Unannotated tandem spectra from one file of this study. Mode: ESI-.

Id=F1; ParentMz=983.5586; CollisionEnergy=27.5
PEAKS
(71.013, 21%) (85.028, 6%) (89.023, 19%) (101.023, 15%) (111.080, 8%) (113.023, 9%) (119.034, 5%) (125.023, 5%) (179.055, 5%) (195.138, 14%)
(223.133, 6%) (235.082, 5%) (275.201, 5%) (291.197, 93%) (292.201, 5%) (293.212, 100%) (294.216, 7%) (397.135, 29%) (415.145, 15%)

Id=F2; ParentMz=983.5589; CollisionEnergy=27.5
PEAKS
(71.013, 14%) (85.028, 4%) (89.023, 13%) (96.959, 46%) (101.023, 10%) (111.081, 6%) (113.023, 7%) (125.023, 5%) (179.055, 5%) (195.138, 8%)
(197.118, 25%) (211.133, 5%) (223.133, 6%) (275.202, 6%) (291.197, 18%) (293.212, 100%) (294.215, 8%) (309.207, 63%) (310.211, 6%) (397.135, 30%)
(415.146, 19%)

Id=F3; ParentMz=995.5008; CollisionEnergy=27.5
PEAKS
(83.013, 18%) (109.028, 9%) (125.023, 80%) (137.023, 71%) (146.036, 25%) (159.044, 10%) (164.011, 17%) (165.018, 43%) (167.034, 24%) (174.031, 11%)
(179.034, 15%) (188.047, 8%) (271.134, 35%) (277.217, 9%) (289.144, 12%) (313.145, 15%) (325.144, 14%) (419.187, 13%) (437.197, 10%) (673.285, 11%)
(827.460, 18%) (839.458, 14%) (851.458, 10%) (857.468, 11%) (933.502, 20%) (977.490, 100%) (978.493, 34%) (995.501, 63%)

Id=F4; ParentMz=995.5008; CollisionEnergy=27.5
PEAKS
(83.013, 21%) (109.028, 13%) (125.023, 100%) (137.023, 94%) (146.036, 34%) (159.044, 12%) (164.011, 23%) (165.018, 57%) (167.034, 29%) (174.031, 16%)
(179.034, 19%) (271.134, 43%) (277.217, 17%) (289.145, 12%) (299.129, 12%) (313.145, 24%) (325.145, 14%) (337.145, 12%) (419.186, 21%) (437.196, 13%)
(827.457, 26%) (839.458, 18%) (851.456, 13%) (857.468, 14%) (933.501, 21%) (977.490, 100%) (978.493, 41%) (995.502, 71%)

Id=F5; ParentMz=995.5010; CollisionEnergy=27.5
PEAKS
(83.013, 19%) (109.028, 12%) (121.029, 10%) (125.023, 98%) (137.023, 90%) (146.036, 29%) (159.044, 14%) (164.011, 20%) (165.018, 50%) (167.034, 27%)
(174.031, 15%) (179.034, 17%) (271.134, 36%) (277.217, 21%) (299.129, 10%) (313.145, 19%) (325.144, 15%) (337.144, 10%) (419.187, 22%) (437.197, 10%)
(463.177, 10%) (827.459, 19%) (839.461, 15%) (857.470, 12%) (933.501, 20%) (977.490, 100%) (978.494, 34%) (995.501, 68%)

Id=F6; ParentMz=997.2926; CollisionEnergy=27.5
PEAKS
(109.028, 32%) (121.028, 12%) (123.044, 19%) (125.023, 73%) (137.023, 43%) (149.023, 14%) (151.039, 13%) (161.024, 54%) (175.039, 19%) (177.018, 9%)
(187.039, 11%) (203.071, 13%) (205.050, 11%) (245.082, 18%) (255.029, 12%) (285.040, 14%) (287.056, 13%) (289.072, 100%) (299.056, 22%) (407.076, 23%)
(419.150, 19%) (451.104, 35%) (545.182, 82%) (546.185, 12%) (693.200, 19%) (707.215, 18%) (827.235, 22%) (845.246, 22%)

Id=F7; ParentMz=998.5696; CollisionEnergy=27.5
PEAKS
(71.341, 100%) (83.694, 50%) (182.227, 50%) (343.748, 63%) (377.040, 53%)

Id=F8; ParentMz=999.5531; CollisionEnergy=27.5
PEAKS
(71.013, 11%) (89.023, 10%) (101.023, 9%) (111.081, 9%) (113.023, 5%) (125.023, 11%) (169.123, 4%) (197.118, 50%) (211.133, 8%) (291.197, 24%)
(309.207, 100%) (310.211, 7%) (397.135, 23%) (415.146, 14%) (707.349, 4%)

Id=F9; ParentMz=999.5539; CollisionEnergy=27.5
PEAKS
(71.013, 32%) (85.028, 9%) (87.007, 9%) (89.023, 26%) (97.029, 7%) (101.023, 25%) (111.080, 10%) (113.023, 14%) (119.034, 7%) (125.023, 14%)
(161.045, 6%) (179.055, 6%) (195.138, 9%) (197.118, 28%) (209.118, 12%) (223.133, 7%) (227.128, 6%) (235.082, 9%) (245.191, 7%) (289.181, 32%)
(291.197, 100%) (292.200, 8%) (293.212, 70%) (294.216, 6%) (307.191, 28%) (309.207, 53%) (397.135, 47%) (415.146, 21%)

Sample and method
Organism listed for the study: Cinnamomum camphora
Mass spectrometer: Q Exactive
Data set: Reference metabolome of Cinnamomum camphora, several tissues, redundant spectra removed
